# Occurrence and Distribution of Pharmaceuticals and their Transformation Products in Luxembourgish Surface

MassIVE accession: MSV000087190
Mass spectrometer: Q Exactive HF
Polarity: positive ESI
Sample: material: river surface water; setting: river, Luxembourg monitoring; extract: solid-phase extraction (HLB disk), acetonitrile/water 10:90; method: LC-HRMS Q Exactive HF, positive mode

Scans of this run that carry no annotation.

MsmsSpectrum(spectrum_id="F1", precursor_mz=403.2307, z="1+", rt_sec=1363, masses=[62.9819, 128.9660, 151.1670, 170.8742, 209.0237, 267.0970, 331.1735, 331.2093, 355.9101, 403.2303], heights=[2, 2, 2, 2, 3, 2, 3, 48, 2, 100])

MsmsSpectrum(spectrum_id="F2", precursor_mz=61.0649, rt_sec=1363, masses=[61.0109, 61.0399, 61.0650, 61.0844], heights=[38, 4, 100, 21])

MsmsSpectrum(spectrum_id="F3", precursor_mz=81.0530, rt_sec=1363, masses=[61.0109, 63.0067, 64.0145, 64.9859, 65.9937, 79.0543, 81.0529], heights=[1, 36, 9, 4, 100, 1, 46])

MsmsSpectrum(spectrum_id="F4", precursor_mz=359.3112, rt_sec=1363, masses=[57.0537, 62.9819, 99.9055, 134.1219, 229.1962, 259.0735, 287.1833, 313.1964, 327.1001, 359.3093], heights=[6, 7, 6, 6, 6, 6, 30, 7, 100, 23])

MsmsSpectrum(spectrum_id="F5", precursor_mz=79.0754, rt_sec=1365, masses=[61.0109, 62.0187, 62.9901, 63.9979], heights=[34, 8, 4, 100])

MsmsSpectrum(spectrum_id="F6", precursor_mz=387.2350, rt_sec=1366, masses=[71.0855, 124.8578, 169.1680, 193.0652, 207.0925, 285.0098, 295.1277, 315.1785, 355.0695, 387.2361], heights=[1, 1, 1, 1, 3, 1, 1, 2, 1, 100])

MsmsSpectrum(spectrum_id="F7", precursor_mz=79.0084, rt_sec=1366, masses=[61.0109, 62.0187, 62.9901, 63.9979], heights=[33, 8, 4, 100])

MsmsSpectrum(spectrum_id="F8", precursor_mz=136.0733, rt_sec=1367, masses=[114.1078, 136.0760], heights=[17, 100])

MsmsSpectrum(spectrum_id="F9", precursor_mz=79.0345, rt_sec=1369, masses=[61.0108, 62.0187, 62.9901, 63.9979], heights=[34, 9, 4, 100])

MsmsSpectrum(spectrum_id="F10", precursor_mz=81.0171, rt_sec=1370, masses=[61.0109, 63.0066, 64.0145, 64.9859, 65.9937, 81.0172], heights=[1, 22, 5, 2, 61, 100])

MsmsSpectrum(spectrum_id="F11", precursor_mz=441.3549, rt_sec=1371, masses=[69.0701, 81.0701, 95.0857, 109.1017, 149.0964, 171.0055, 189.0162, 305.1707, 315.1569, 441.3550], heights=[1, 1, 1, 1, 1, 4, 5, 1, 18, 100])

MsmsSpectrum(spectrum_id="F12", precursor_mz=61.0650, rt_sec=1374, masses=[61.0109, 61.0399, 61.0650, 61.0844], heights=[45, 5, 100, 22])

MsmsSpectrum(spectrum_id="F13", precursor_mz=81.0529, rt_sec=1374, masses=[61.0109, 63.0067, 64.0145, 64.9859, 65.9937, 81.0529], heights=[1, 36, 8, 4, 100, 56])

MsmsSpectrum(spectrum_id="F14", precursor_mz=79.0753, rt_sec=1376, masses=[61.0109, 62.0187, 62.9901, 63.9979], heights=[34, 8, 4, 100])

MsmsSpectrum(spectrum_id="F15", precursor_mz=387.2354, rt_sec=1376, masses=[55.0038, 83.0428, 91.0576, 115.8622, 166.0615, 180.9375, 207.0922, 285.0105, 329.1932, 387.2356], heights=[1, 1, 1, 1, 1, 1, 2, 1, 1, 100])

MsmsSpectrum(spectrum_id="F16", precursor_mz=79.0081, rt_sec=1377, masses=[61.0109, 62.0187, 62.9901, 63.9979], heights=[34, 9, 4, 100])

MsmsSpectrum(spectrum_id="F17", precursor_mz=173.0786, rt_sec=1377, masses=[111.0443, 116.9665, 130.9821, 131.0858, 144.9978, 145.1016, 154.9821, 156.9978, 159.0134, 173.0788], heights=[1, 6, 9, 2, 10, 3, 2, 6, 100, 56])

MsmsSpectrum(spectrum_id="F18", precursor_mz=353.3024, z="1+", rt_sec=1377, masses=[64.9324, 80.9479, 90.9768, 117.8619, 133.9171, 198.9055, 213.7760, 308.2953, 314.2925, 353.3032], heights=[2, 4, 3, 2, 2, 2, 2, 6, 3, 100])

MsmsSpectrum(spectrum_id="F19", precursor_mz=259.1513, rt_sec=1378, masses=[53.0816, 62.9821, 64.9938, 70.0416, 86.8772, 117.9888, 129.0186, 140.8909, 259.1521], heights=[1, 1, 1, 1, 1, 1, 3, 1, 100])

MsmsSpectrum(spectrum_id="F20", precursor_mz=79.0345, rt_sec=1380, masses=[61.0109, 62.0187, 62.9901, 63.9979], heights=[34, 9, 4, 100])

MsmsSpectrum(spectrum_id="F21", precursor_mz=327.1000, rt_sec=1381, masses=[57.0701, 62.9820, 89.0599, 95.0855, 136.0956, 140.9148, 208.7687, 234.8795, 255.1571, 327.1006], heights=[2, 1, 2, 1, 1, 2, 2, 1, 2, 100])

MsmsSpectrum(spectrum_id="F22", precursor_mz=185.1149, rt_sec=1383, masses=[118.0766, 139.0426, 143.0861, 170.2023, 185.1154], heights=[5, 10, 5, 5, 100])

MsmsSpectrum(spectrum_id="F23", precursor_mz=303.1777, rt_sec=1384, masses=[57.9781, 62.9820, 80.8856, 88.0351, 95.0859, 121.1015, 149.1331, 257.1550, 285.1479, 303.1781], heights=[1, 2, 1, 1, 1, 1, 1, 1, 1, 100])

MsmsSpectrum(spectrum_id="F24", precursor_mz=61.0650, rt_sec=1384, masses=[61.0109, 61.0400, 61.0651, 61.0844], heights=[47, 5, 100, 23])

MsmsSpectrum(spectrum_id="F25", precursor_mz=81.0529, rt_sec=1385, masses=[61.0109, 63.0067, 64.0145, 64.9860, 65.9938, 81.0530], heights=[1, 34, 8, 3, 100, 52])

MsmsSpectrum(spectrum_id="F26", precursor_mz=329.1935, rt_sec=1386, masses=[62.9820, 84.0367, 129.0185, 195.0068, 209.0217, 329.1934], heights=[1, 1, 1, 1, 1, 100])

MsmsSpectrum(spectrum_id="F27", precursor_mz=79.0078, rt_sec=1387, masses=[61.0109, 62.0187, 62.9902, 63.9979], heights=[33, 8, 4, 100])

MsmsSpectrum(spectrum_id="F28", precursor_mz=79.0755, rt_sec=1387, masses=[61.0109, 62.0187, 62.9902, 63.9979], heights=[34, 9, 4, 100])

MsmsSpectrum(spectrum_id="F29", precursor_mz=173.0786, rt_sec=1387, masses=[111.0443, 116.9665, 130.9821, 131.0859, 144.9978, 145.1015, 155.0706, 156.9979, 159.0135, 173.0789], heights=[2, 6, 9, 2, 11, 2, 2, 6, 100, 62])

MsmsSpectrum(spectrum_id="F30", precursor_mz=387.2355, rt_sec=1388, masses=[91.0578, 92.0757, 166.1926, 193.0654, 207.0922, 316.0643, 387.2361], heights=[1, 1, 1, 1, 2, 1, 100])

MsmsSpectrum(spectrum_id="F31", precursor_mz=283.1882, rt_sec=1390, masses=[81.1012, 89.0601, 183.9993, 223.0766, 251.0472, 251.1824, 258.3166, 265.0585, 283.1888], heights=[5, 14, 5, 7, 10, 15, 6, 15, 100])

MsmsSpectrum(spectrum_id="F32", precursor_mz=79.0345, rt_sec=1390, masses=[61.0109, 62.0187, 62.9901, 63.9979], heights=[34, 9, 4, 100])

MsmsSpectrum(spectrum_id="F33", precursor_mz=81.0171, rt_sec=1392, masses=[61.0109, 63.0067, 64.0145, 64.9859, 65.9937, 81.0172], heights=[1, 21, 5, 2, 62, 100])

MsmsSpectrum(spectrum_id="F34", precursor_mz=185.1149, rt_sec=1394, masses=[92.9290, 114.8704, 129.0185, 139.0427, 185.1153], heights=[4, 4, 5, 6, 100])

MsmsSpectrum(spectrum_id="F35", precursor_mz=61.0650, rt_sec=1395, masses=[61.0109, 61.0399, 61.0651, 61.0844], heights=[48, 4, 100, 26])

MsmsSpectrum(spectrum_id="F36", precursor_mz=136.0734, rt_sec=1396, masses=[58.9365, 84.9803, 95.0326, 121.0272, 136.0760], heights=[11, 12, 13, 16, 100])

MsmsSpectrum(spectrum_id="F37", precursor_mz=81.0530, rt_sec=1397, masses=[61.0109, 63.0067, 64.0145, 64.9860, 65.9938, 79.0544, 81.0530], heights=[1, 35, 8, 4, 100, 1, 56])

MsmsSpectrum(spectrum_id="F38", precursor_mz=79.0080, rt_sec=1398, masses=[61.0109, 62.0187, 62.9901, 63.9979], heights=[34, 8, 3, 100])

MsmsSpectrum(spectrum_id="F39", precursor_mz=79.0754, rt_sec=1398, masses=[61.0108, 62.0187, 62.9901, 63.9979], heights=[34, 9, 4, 100])

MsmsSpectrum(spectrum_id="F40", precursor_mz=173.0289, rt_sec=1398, masses=[111.0445, 116.9664, 130.9821, 131.0858, 144.9978, 145.1016, 154.9824, 156.9979, 159.0134, 173.0292], heights=[1, 4, 10, 1, 11, 2, 1, 7, 100, 25])

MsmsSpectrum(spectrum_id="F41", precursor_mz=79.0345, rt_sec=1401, masses=[61.0109, 62.0187, 62.9901, 63.9979], heights=[34, 8, 4, 100])

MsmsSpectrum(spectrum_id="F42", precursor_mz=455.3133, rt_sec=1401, masses=[102.0086, 171.0056, 189.0164, 237.0773, 315.1572, 319.1656, 319.1850, 329.1732, 387.1599, 455.3101], heights=[2, 9, 3, 2, 14, 3, 3, 10, 10, 100])

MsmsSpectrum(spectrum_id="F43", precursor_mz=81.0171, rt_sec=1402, masses=[61.0109, 63.0067, 64.0145, 64.9859, 65.9937, 81.0172], heights=[1, 22, 5, 2, 61, 100])

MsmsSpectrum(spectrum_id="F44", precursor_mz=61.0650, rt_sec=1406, masses=[61.0109, 61.0399, 61.0651, 61.0844], heights=[63, 5, 100, 32])

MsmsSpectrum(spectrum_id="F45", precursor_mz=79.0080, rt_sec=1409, masses=[61.0109, 62.0187, 62.9901, 63.9979], heights=[33, 8, 4, 100])

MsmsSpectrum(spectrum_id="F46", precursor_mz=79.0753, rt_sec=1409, masses=[61.0109, 62.0187, 62.9901, 63.9979], heights=[34, 8, 4, 100])

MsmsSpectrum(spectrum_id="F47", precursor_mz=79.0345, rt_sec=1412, masses=[61.0109, 62.0187, 62.9901, 63.9979], heights=[34, 8, 4, 100])

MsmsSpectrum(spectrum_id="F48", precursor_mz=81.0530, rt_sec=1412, masses=[61.0110, 63.0067, 64.0145, 64.9859, 65.9938, 79.0544, 81.0530], heights=[1, 34, 8, 3, 100, 2, 50])

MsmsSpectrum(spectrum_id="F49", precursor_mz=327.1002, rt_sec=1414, masses=[57.0702, 62.9819, 78.8742, 89.0599, 104.8805, 171.0795, 213.9300, 233.0361, 255.1572, 327.1004], heights=[1, 2, 1, 2, 1, 1, 1, 2, 2, 100])

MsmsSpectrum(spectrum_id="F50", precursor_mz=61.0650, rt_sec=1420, masses=[58.9953, 61.0651], heights=[1, 100])

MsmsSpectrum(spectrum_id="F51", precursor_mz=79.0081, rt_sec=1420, masses=[61.0109, 62.0187, 62.9901, 63.9979], heights=[34, 9, 4, 100])

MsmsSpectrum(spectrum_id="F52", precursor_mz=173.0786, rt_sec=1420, masses=[111.0445, 116.9663, 130.9822, 141.0029, 144.9978, 145.1014, 154.9823, 156.9977, 159.0135, 173.0788], heights=[2, 4, 9, 1, 10, 1, 1, 5, 100, 61])

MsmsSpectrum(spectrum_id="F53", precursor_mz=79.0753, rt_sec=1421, masses=[61.0109, 62.0187, 62.9901, 63.9979], heights=[34, 8, 4, 100])

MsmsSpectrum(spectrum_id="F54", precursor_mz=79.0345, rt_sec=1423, masses=[61.0109, 62.0187, 62.9901, 63.9979], heights=[34, 8, 4, 100])

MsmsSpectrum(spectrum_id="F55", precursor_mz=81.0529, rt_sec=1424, masses=[61.0109, 63.0067, 64.0145, 64.9859, 65.9937, 79.0544, 81.0529], heights=[2, 34, 9, 4, 100, 1, 38])

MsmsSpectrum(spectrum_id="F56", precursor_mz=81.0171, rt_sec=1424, masses=[61.0108, 63.0067, 64.0145, 64.9859, 65.9937, 79.0543, 81.0172], heights=[1, 23, 5, 2, 62, 1, 100])

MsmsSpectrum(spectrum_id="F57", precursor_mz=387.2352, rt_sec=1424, masses=[72.9442, 84.0036, 91.0576, 207.0919, 247.8263, 295.1960, 315.1770, 329.1921, 355.0729, 387.2354], heights=[1, 1, 1, 2, 1, 1, 1, 1, 1, 100])

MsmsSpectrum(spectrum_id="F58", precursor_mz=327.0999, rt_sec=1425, masses=[57.0701, 62.9819, 89.0599, 133.0862, 139.1802, 215.0358, 233.0366, 255.1571, 272.0268, 327.1004], heights=[1, 1, 2, 1, 1, 1, 1, 2, 1, 100])

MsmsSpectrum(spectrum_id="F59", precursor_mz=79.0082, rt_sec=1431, masses=[61.0109, 62.0187, 62.9901, 63.9979], heights=[35, 8, 4, 100])

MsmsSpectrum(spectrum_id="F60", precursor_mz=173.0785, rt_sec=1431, masses=[116.9665, 130.9822, 131.0859, 141.0027, 144.9978, 145.1011, 155.0706, 156.9978, 159.0135, 173.0788], heights=[6, 9, 2, 2, 11, 2, 3, 5, 100, 62])
